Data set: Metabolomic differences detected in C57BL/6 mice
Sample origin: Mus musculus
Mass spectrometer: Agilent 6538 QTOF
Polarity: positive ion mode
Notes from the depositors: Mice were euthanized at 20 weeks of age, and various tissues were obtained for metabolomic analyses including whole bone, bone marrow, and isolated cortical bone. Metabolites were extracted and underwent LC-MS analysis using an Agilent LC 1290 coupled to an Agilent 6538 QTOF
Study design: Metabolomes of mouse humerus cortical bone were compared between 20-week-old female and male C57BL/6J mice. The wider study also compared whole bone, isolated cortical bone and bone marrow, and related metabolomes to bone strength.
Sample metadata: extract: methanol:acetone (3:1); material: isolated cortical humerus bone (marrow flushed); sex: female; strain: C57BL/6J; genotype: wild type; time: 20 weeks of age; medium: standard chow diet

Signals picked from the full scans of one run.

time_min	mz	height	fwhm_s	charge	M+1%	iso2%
5.04	415.208	1.5e3	14	-	-	-
5.04	374.732	1.3e3	10	-	-	-
5.04	287.100	1.2e3	10	-	-	-
5.06	726.417	6.0e3	11	2	67	-
5.06	198.125	2.9e3	93	-	-	-
5.06	270.792	2.0e3	68	-	-	-
5.06	212.835	1.2e3	29	-	-	-
5.09	718.434	6.7e3	11	2	76	-
5.09	715.957	3.8e3	11	1	30	-
5.09	729.965	2.7e3	8	2	65	-
5.09	486.616	2.1e3	10	3	71	-
5.09	734.406	1.9e3	10	-	-	-
5.09	750.421	1.7e3	7	2	67	-
5.11	856.535	4.7e3	10	1	49	-
5.11	165.985	3.7e3	23	-	-	-
5.11	742.430	2.9e3	5	2	63	-
5.11	425.748	2.1e3	7	-	-	-
5.11	182.958	1.6e3	68	-	-	-
5.13	444.199	2.3e3	10	-	-	-
5.13	417.237	2.2e3	10	2	67	-
5.13	104.958	1.4e3	8	-	-	-
5.13	574.299	1.2e3	8	-	-	-
5.16	154.021	6.2e3	14	-	-	-
5.16	457.707	1.8e3	16	-	-	-
5.16	335.904	1.6e3	14	-	-	-
5.16	475.677	1.4e3	23	-	-	-
5.16	459.703	1.3e3	16	-	-	-
5.18	473.684	1.5e3	41	-	-	-
5.18	282.277	1.5e3	60	-	-	-
5.18	349.878	1.3e3	12	-	-	-
5.18	882.523	1.2e3	10	-	-	-
5.20	836.531	3.3e3	23	1	71	-
5.20	214.136	2.1e3	27	-	-	-
5.20	371.320	1.9e3	10	-	-	-
5.20	196.128	1.6e3	16	-	-	-
5.20	333.906	1.4e3	8	-	-	-
5.20	178.006	1.4e3	11	-	-	-
5.20	338.337	1.4e3	80	-	-	-
5.20	813.534	1.2e3	10	-	-	-
5.20	330.748	1.1e3	42	-	-	-
5.22	281.839	2.1e3	46	-	-	-
5.22	274.790	2.0e3	35	-	-	-
5.22	381.243	2.0e3	10	-	-	-
5.22	135.098	1.8e3	27	-	-	-
5.22	448.660	1.7e3	27	-	-	-
5.25	180.899	4.7e3	63	-	-	-
5.25	343.287	3.1e3	12	-	-	-
5.25	217.103	2.2e3	10	-	-	-
5.25	737.964	2.0e3	10	2	124	-
5.25	792.543	1.6e3	16	-	-	-
5.25	751.984	1.3e3	11	-	-	-
5.25	834.519	1.3e3	12	-	-	-
5.27	365.273	2.6e3	7	-	-	-
5.27	530.279	2.1e3	11	-	-	-
5.27	554.282	1.8e3	14	-	-	-
5.27	764.943	1.3e3	8	-	-	-
5.27	415.725	1.3e3	49	-	-	-
5.27	312.777	1.2e3	15	-	-	-
5.27	316.769	1.2e3	16	-	-	-
5.29	748.431	4.5e3	8	2	59	-
5.29	740.441	4.5e3	10	2	77	-
5.29	506.619	1.9e3	16	-	-	-
5.29	430.692	1.8e3	56	-	-	-
5.29	199.985	1.7e3	40	-	-	-
5.29	517.669	1.3e3	29	-	-	-
5.31	196.860	2.8e3	72	-	-	-
5.31	283.833	2.1e3	75	-	-	-
5.31	515.669	1.4e3	15	-	-	-
5.31	131.959	1.2e3	11	-	-	-
5.34	447.761	4.0e3	12	2	61	-
5.34	900.565	3.4e3	11	1	43	-
5.34	372.735	1.8e3	23	-	-	-
5.34	432.686	1.7e3	42	-	-	-
5.34	298.040	1.7e3	10	-	-	-
5.36	893.461	4.7e3	8	1	51	-
5.36	254.821	4.5e3	68	-	-	-
5.36	872.532	3.2e3	8	1	44	-
5.36	296.044	3.2e3	15	-	-	-
5.36	461.778	2.9e3	10	2	72	-
5.36	200.857	1.3e3	68	-	-	-
5.36	192.995	1.3e3	30	-	-	-
5.36	399.750	1.3e3	35	-	-	-
5.36	390.706	1.3e3	16	-	-	-
5.38	272.787	2.4e3	37	-	-	-
5.38	112.050	1.9e3	20	-	-	-
5.38	257.945	1.2e3	5	-	-	-
5.38	624.533	1.1e3	18	-	-	-
5.40	198.855	2.6e3	25	-	-	-
5.40	1221.975	1.7e3	109	-	-	-
5.40	314.779	1.5e3	25	-	-	-
5.40	533.640	1.2e3	45	-	-	-
5.43	256.818	6.2e3	94	-	-	-
5.43	515.969	1.7e3	8	-	-	-
5.43	446.665	1.5e3	42	-	-	-
5.43	800.405	1.1e3	30	-	-	-
5.45	207.010	6.7e3	22	-	-	-
5.45	475.321	3.6e3	7	1	38	-
5.45	762.453	2.5e3	14	-	-	-
5.47	130.048	7.0e3	26	1	11	-
5.47	770.445	2.2e3	5	2	72	-
5.47	452.158	2.1e3	7	-	-	-
5.47	786.455	1.4e3	7	-	-	-
5.47	161.101	1.3e3	8	-	-	-
5.47	349.176	1.2e3	16	-	-	-
5.47	453.335	1.1e3	11	-	-	-
5.50	177.019	4.6e3	25	-	-	-
5.50	762.953	4.0e3	10	-	-	-
5.50	488.306	2.9e3	15	1	30	-
5.50	113.935	1.2e3	14	-	-	-
5.50	284.290	1.1e3	56	-	-	-
5.52	138.904	2.6e3	94	-	-	-
5.52	132.099	1.8e3	10	-	-	-
5.54	486.287	2.7e3	12	-	-	-
5.54	500.283	1.5e3	5	-	-	-
5.54	285.276	1.3e3	30	-	-	-
5.56	916.554	2.4e3	8	1	36	-
5.56	508.272	1.7e3	15	-	-	-
5.56	510.281	1.4e3	10	-	-	-
5.56	490.321	1.3e3	15	-	-	-
5.56	548.606	1.2e3	34	-	-	-
5.56	702.140	1.2e3	11	-	-	-
5.56	285.271	1.1e3	10	-	-	-
5.59	483.790	3.9e3	8	-	-	-
5.59	462.294	3.7e3	12	1	34	-
5.59	586.220	2.9e3	8	-	-	-
5.59	937.483	2.8e3	10	1	51	30
5.59	452.306	1.4e3	11	-	-	-
5.59	655.224	1.2e3	14	-	-	-
5.59	461.763	1.2e3	7	-	-	-
5.61	469.772	4.0e3	8	2	64	-
5.61	240.095	3.7e3	8	-	-	-
5.61	628.206	3.6e3	12	1	41	45
5.61	217.097	3.0e3	23	-	-	-
5.61	564.242	2.9e3	14	-	-	-
5.61	530.319	2.7e3	15	-	-	-
5.61	686.170	1.7e3	11	-	-	-
5.61	587.230	1.5e3	8	-	-	-
5.61	945.599	1.1e3	7	-	-	-
5.63	524.265	5.4e3	14	1	34	-
5.63	361.269	2.3e3	12	-	-	-
5.63	339.284	1.5e3	12	-	-	-
5.63	688.157	1.5e3	10	-	-	-
5.63	140.899	1.4e3	40	-	-	-
5.63	161.106	1.3e3	7	-	-	-
5.63	326.725	1.2e3	10	-	-	-
5.63	223.878	1.2e3	38	-	-	-
5.63	299.807	1.1e3	15	-	-	-
5.63	481.734	1.1e3	7	-	-	-
5.65	784.973	2.3e3	7	-	-	-
5.65	256.261	1.9e3	50	-	-	-
5.65	337.270	1.3e3	22	-	-	-
5.65	310.303	1.1e3	14	-	-	-
5.68	500.267	3.3e3	15	1	37	-
5.68	584.242	2.0e3	11	-	-	-
5.68	520.275	1.7e3	11	-	-	-
5.68	135.102	1.6e3	50	-	-	-
5.68	792.954	1.5e3	8	-	-	-
5.70	498.247	3.7e3	12	-	-	-
5.70	479.287	3.3e3	10	-	-	-
5.70	198.860	2.3e3	44	-	-	-
5.70	530.647	2.2e3	7	-	-	-
5.70	642.195	1.3e3	8	-	-	-
5.70	556.208	1.2e3	12	-	-	-
5.70	399.750	1.2e3	15	-	-	-
5.72	341.299	3.7e3	11	-	-	-
5.72	584.234	2.2e3	14	-	-	-
5.72	542.254	1.9e3	12	-	-	-
5.72	374.732	1.7e3	42	-	-	-
5.72	522.253	1.6e3	11	-	-	-
5.72	651.526	1.5e3	15	-	-	-
5.72	240.235	1.5e3	56	-	-	-
5.72	141.134	1.5e3	10	-	-	-
5.72	312.777	1.1e3	20	-	-	-
5.75	258.812	3.5e3	60	-	-	-
5.75	313.269	2.1e3	15	-	-	-
5.75	104.958	1.3e3	20	-	-	-
5.75	499.256	1.1e3	10	-	-	-
5.77	627.526	3.7e3	14	-	-	-
5.77	450.149	2.2e3	15	-	-	-
5.77	452.269	2.1e3	10	-	-	-
5.77	153.116	1.7e3	29	-	-	-
5.79	909.534	5.0e3	14	1	54	-
5.79	628.528	2.5e3	14	-	-	-
5.79	887.551	2.0e3	12	-	-	-
5.79	931.512	1.7e3	7	1	80	-
5.81	495.262	6.5e3	8	-	-	-
5.81	491.786	5.8e3	8	2	64	-
5.81	933.530	2.1e3	12	-	-	-
5.81	289.155	1.6e3	18	-	-	-
5.81	227.000	1.3e3	8	-	-	-
5.81	981.511	1.3e3	8	-	-	-
5.81	282.838	1.1e3	14	-	-	-
5.84	505.805	4.2e3	7	2	64	-
5.84	965.539	3.7e3	8	1	58	-
5.84	495.766	1.5e3	11	-	-	-
5.84	960.580	1.5e3	8	-	-	-
5.84	698.009	1.4e3	18	-	-	-
5.84	988.614	1.3e3	7	-	-	-
5.84	285.276	1.2e3	10	-	-	-
5.86	493.105	4.3e3	18	1	27	-
5.86	668.997	2.3e3	20	-	-	-
5.86	615.078	2.1e3	20	-	-	-
5.86	728.950	1.8e3	15	-	-	-
5.86	931.517	1.6e3	16	-	-	-
5.86	596.070	1.4e3	15	-	-	-
5.86	551.060	1.4e3	10	-	-	-
5.86	806.981	1.4e3	8	-	-	-
5.86	753.969	1.3e3	10	-	-	-
5.86	686.962	1.2e3	10	-	-	-
5.86	393.074	1.1e3	11	-	-	-
5.88	440.308	4.6e3	12	-	-	-
5.88	900.537	3.5e3	10	1	62	-
5.88	967.256	2.2e3	14	1	63	-
5.88	574.240	2.2e3	22	1	40	-
5.88	468.341	2.0e3	12	-	-	-
5.88	567.037	1.9e3	16	-	-	-
5.88	624.993	1.6e3	20	-	-	-
5.88	112.046	1.1e3	19	-	-	-
5.90	611.039	4.4e3	18	1	28	75
5.90	945.276	3.1e3	15	1	45	-
5.90	569.052	3.0e3	18	-	-	-
5.90	876.540	2.3e3	11	1	76	-
5.90	638.059	2.3e3	16	-	-	-
5.90	507.081	2.2e3	25	-	-	-
5.90	670.995	1.9e3	19	-	-	-
5.90	627.012	1.8e3	18	-	-	-
5.90	622.995	1.4e3	22	-	-	-
5.90	135.098	1.3e3	14	-	-	-
5.90	684.968	1.2e3	15	-	-	-
5.90	473.684	1.1e3	19	-	-	-
5.93	580.097	5.4e3	15	1	18	-
5.93	923.294	5.3e3	11	1	39	-
5.93	901.309	3.5e3	14	1	52	-
5.93	507.073	2.7e3	20	-	-	-
5.93	246.529	2.4e3	16	-	-	-
5.93	254.044	1.4e3	7	-	-	-
5.93	563.110	1.3e3	12	-	-	-
5.93	571.053	1.1e3	8	-	-	-
5.95	548.101	4.5e3	20	1	26	48
5.95	565.035	2.6e3	18	-	-	-
5.95	116.106	2.0e3	7	-	-	-
5.95	696.016	1.8e3	18	-	-	-
5.95	629.008	1.4e3	18	-	-	-
5.95	274.553	1.4e3	10	-	-	-
5.95	441.309	1.3e3	15	-	-	-
5.95	786.904	1.2e3	16	-	-	-
5.97	790.566	4.8e3	12	1	70	-
5.97	914.525	4.5e3	10	1	43	39
5.97	791.564	2.7e3	14	-	-	-
5.97	910.501	2.5e3	5	-	-	-
5.97	387.188	1.9e3	12	-	-	-
5.97	256.255	1.2e3	18	-	-	-
5.97	592.086	1.2e3	18	-	-	-
6.00	818.591	2.7e3	12	-	-	-
6.00	872.544	2.6e3	11	1	51	-
6.00	971.470	2.4e3	11	1	86	-
6.00	948.488	2.2e3	14	-	-	-
6.00	912.508	2.1e3	12	-	-	-
6.00	868.519	1.8e3	10	1	52	-
6.00	1029.432	1.6e3	10	1	93	-
6.00	531.264	1.3e3	11	-	-	-
6.00	870.530	1.3e3	11	-	-	-
6.00	929.499	1.3e3	18	-	-	-
6.00	1026.408	1.1e3	8	-	-	-
6.00	389.243	1.1e3	20	-	-	-
6.02	844.515	6.3e3	8	1	44	-
6.02	913.513	4.6e3	8	-	-	-
6.02	794.591	3.9e3	10	1	45	-
6.02	385.158	3.9e3	11	-	-	-
6.02	826.521	3.8e3	8	1	63	-
6.02	944.453	3.0e3	7	1	52	86
6.02	506.353	2.6e3	10	-	-	-
6.02	898.456	2.3e3	11	1	56	82
6.02	947.476	2.1e3	10	-	-	-
6.02	1278.693	1.6e3	8	-	-	-
6.02	158.066	1.4e3	15	-	-	-
6.02	1256.709	1.4e3	8	-	-	-
6.02	1300.668	1.3e3	7	-	-	-
6.02	908.493	1.3e3	8	-	-	-
6.02	930.496	1.3e3	16	-	-	-
6.02	1002.428	1.2e3	10	-	-	-
6.02	956.416	1.1e3	19	-	-	-
6.02	922.458	1.1e3	10	-	-	-
6.02	1003.416	1.1e3	14	-	-	-
6.04	431.739	4.1e3	8	2	50	-
6.04	527.815	3.6e3	8	2	60	-
6.04	1009.560	2.7e3	8	1	80	-
6.04	802.522	2.5e3	12	1	63	-
6.04	385.165	2.5e3	12	-	-	-
6.04	896.526	2.2e3	8	1	76	-
6.04	766.569	2.1e3	12	-	-	-
6.04	814.556	1.8e3	10	-	-	-
6.04	816.573	1.7e3	8	-	-	-
6.04	361.163	1.6e3	8	-	-	-
6.04	567.029	1.4e3	7	-	-	-
6.04	920.458	1.4e3	11	-	-	-
6.04	958.417	1.2e3	12	-	-	-
6.04	549.111	1.1e3	16	-	-	-
6.06	778.526	5.1e3	10	1	46	-
6.06	862.497	3.5e3	11	1	58	63
6.06	793.581	2.5e3	12	-	-	-
6.06	545.255	2.2e3	7	-	-	-
6.06	151.126	2.1e3	25	-	-	-
6.06	419.741	1.9e3	8	-	-	-
6.06	800.513	1.4e3	7	-	-	-
6.06	254.039	1.2e3	16	-	-	-
6.06	950.500	1.1e3	11	-	-	-
6.09	570.272	4.1e3	27	1	43	-
6.09	289.119	1.2e3	11	-	-	-
6.09	1018.377	1.1e3	11	-	-	-
6.09	924.483	1.1e3	15	-	-	-
6.11	867.533	1.6e3	7	-	-	-
6.11	384.687	1.6e3	25	-	-	-
6.11	860.486	1.3e3	8	-	-	-
6.13	840.511	3.1e3	8	1	57	-
6.13	838.502	3.1e3	7	1	45	-
6.13	755.536	2.8e3	10	-	-	-
6.13	112.895	2.6e3	35	-	-	-
6.13	337.161	2.4e3	8	-	-	-
6.13	770.590	2.3e3	10	-	-	-
6.13	865.512	2.3e3	10	1	69	-
6.13	798.536	1.7e3	8	-	-	-
6.13	848.526	1.2e3	8	-	-	-
6.13	611.314	1.2e3	10	-	-	-
6.15	744.582	5.4e3	7	1	42	-
6.15	730.529	4.1e3	8	1	37	-
6.15	746.596	4.1e3	11	1	49	-
6.15	766.560	1.8e3	18	-	-	-
6.15	592.256	1.7e3	23	-	-	-
6.15	822.546	1.5e3	7	-	-	-
6.15	169.163	1.4e3	8	-	-	-
6.15	153.120	1.2e3	7	-	-	-
6.18	116.106	2.4e3	19	-	-	-
6.18	718.565	1.9e3	8	-	-	-
6.18	386.681	1.2e3	12	-	-	-
6.18	177.918	1.2e3	8	-	-	-
6.18	149.110	1.1e3	11	-	-	-
6.18	395.215	1.1e3	15	-	-	-
6.20	720.580	3.9e3	8	-	-	-
6.20	574.665	2.7e3	7	-	-	-
6.20	245.133	2.2e3	46	-	-	-
6.20	742.562	1.6e3	12	-	-	-
6.22	707.532	2.6e3	8	-	-	-
6.22	728.509	2.1e3	14	-	-	-
6.22	289.155	1.5e3	15	-	-	-
6.22	156.135	1.4e3	38	-	-	-
6.22	457.714	1.4e3	10	-	-	-
6.22	444.646	1.3e3	33	-	-	-
6.22	704.511	1.2e3	7	-	-	-
6.22	141.134	1.2e3	22	-	-	-
6.22	1521.958	1.1e3	29	-	-	-
6.24	220.064	3.7e3	44	-	-	-
6.24	706.524	3.0e3	8	-	-	-
6.24	256.127	1.8e3	11	-	-	-
6.27	113.068	2.4e3	29	-	-	-
6.27	199.125	1.4e3	18	-	-	-
6.27	256.261	1.3e3	16	-	-	-
6.29	546.279	6.4e3	5	2	43	-
6.29	535.811	6.0e3	10	2	48	-
6.29	159.073	2.3e3	49	-	-	-
6.29	314.779	2.0e3	37	-	-	-
6.29	316.776	1.8e3	64	-	-	-
6.29	326.732	1.4e3	33	-	-	-
6.29	189.134	1.2e3	41	-	-	-
6.29	328.727	1.1e3	45	-	-	-
6.31	526.306	5.3e3	27	1	44	-
6.31	549.828	2.5e3	8	2	57	-
6.31	109.081	1.6e3	67	-	-	-
6.31	213.139	1.4e3	34	-	-	-
6.31	222.885	1.3e3	79	-	-	-
6.31	171.182	1.3e3	8	-	-	-
6.31	240.241	1.3e3	11	-	-	-
6.31	140.899	1.2e3	19	-	-	-
6.31	399.750	1.2e3	11	-	-	-
6.31	165.922	1.2e3	83	-	-	-
6.31	169.168	1.1e3	23	-	-	-
6.34	198.855	2.0e3	40	-	-	-
6.34	130.954	1.2e3	29	-	-	-
6.34	259.108	1.2e3	27	-	-	-
6.34	568.264	1.2e3	11	-	-	-
6.36	161.101	1.7e3	72	-	-	-
6.36	296.289	1.2e3	14	-	-	-
6.38	151.121	2.0e3	12	-	-	-
6.38	429.235	1.1e3	34	-	-	-
6.40	113.939	4.8e3	8	-	-	-
6.43	548.288	2.2e3	31	-	-	-
6.43	305.148	2.0e3	14	-	-	-
6.43	603.284	1.5e3	15	-	-	-
6.43	341.299	1.3e3	20	-	-	-
6.43	174.952	1.2e3	45	-	-	-
6.45	137.962	6.5e3	214	-	-	-
6.45	198.121	2.3e3	18	-	-	-
6.45	292.797	1.4e3	30	-	-	-
6.45	389.243	1.3e3	11	-	-	-
6.47	261.128	6.0e3	249	-	-	-
6.47	195.924	3.4e3	31	-	-	-
6.47	643.279	2.0e3	26	1	52	-
6.49	557.825	5.3e3	8	-	-	-
6.49	568.289	5.1e3	7	2	52	-
6.49	142.945	4.3e3	75	-	-	-
